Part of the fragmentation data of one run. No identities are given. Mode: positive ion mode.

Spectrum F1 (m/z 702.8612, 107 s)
strong (>30%): 226.9510
medium (5-30%): 90.9768 158.9638 294.9392 362.9256 430.9119

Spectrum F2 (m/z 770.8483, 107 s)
strong (>30%): 226.9509
medium (5-30%): 90.9769 158.9639 294.9379 362.9254 430.9135

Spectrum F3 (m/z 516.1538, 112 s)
strong (>30%): 365.1046
medium (5-30%): 174.0385 185.0418 203.0525

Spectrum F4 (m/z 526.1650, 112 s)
strong (>30%): 265.0753 274.0801 355.1065
medium (5-30%): 85.0292 127.0387 145.0490 184.0486 193.0544 281.0703 367.0899

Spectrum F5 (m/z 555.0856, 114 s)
strong (>30%): 276.9999
medium (5-30%): 272.9916 289.0002 307.0103 337.0204 375.0235 397.0423
weak (<5%): 234.9897

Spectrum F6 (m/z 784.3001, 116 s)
strong (>30%): 165.0545 182.0808 183.0650
medium (5-30%): 136.0755 163.0750 225.0749
weak (<5%): 123.0442 167.0700 277.0335

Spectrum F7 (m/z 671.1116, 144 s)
strong (>30%): 327.0381 345.0490 509.0600
medium (5-30%): 164.9872 182.9960 201.0065 225.0046 267.0188 390.2567 491.0449 502.9100 514.9860 527.0725 527.9913 640.8112

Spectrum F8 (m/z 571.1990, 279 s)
strong (>30%): 571.1983
medium (5-30%): 177.0905 178.0943 193.0856 194.0889 362.1671
weak (<5%): 58.9538 66.0853 95.0355 137.0607 167.0694 221.1173 222.1207 249.2107 266.0800 333.0772 334.6754 421.6667 555.5696 563.1028

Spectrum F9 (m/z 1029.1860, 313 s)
strong (>30%): 277.0336 842.1359
medium (5-30%): 278.0375 279.0389 303.0130 304.0165 305.0193 319.0087 393.0822 839.1235 840.1288 841.1323
weak (<5%): 280.0408 394.0851

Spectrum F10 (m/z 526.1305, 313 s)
strong (>30%): 526.1313
medium (5-30%): 348.2581 374.0844 379.0992
weak (<5%): 54.9921 69.9542 82.9198 140.9100 270.0551

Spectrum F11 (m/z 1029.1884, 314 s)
strong (>30%): 277.0336 842.1369
medium (5-30%): 278.0370 279.0390 280.0420 303.0132 304.0166 305.0191 520.1119 747.5608 840.1365 841.1342
weak (<5%): 273.0019 306.0215 319.0106 363.9740 408.7778 840.3421 1005.0942

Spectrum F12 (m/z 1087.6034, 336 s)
strong (>30%): 247.1171 439.3562
medium (5-30%): 191.1790 203.1789 207.1738 229.1063 231.1745 249.1839 409.3467 421.3459 423.3620 427.3559 457.3672
weak (<5%): 127.0389 145.0495 203.1427

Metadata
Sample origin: Acer saccharum
MS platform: Orbitrap Fusion
Study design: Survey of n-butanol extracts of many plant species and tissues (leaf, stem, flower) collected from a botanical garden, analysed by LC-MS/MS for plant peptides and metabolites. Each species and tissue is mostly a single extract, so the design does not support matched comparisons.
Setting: botanical garden, adult live plants
Project: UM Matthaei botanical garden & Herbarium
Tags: Plant peptides
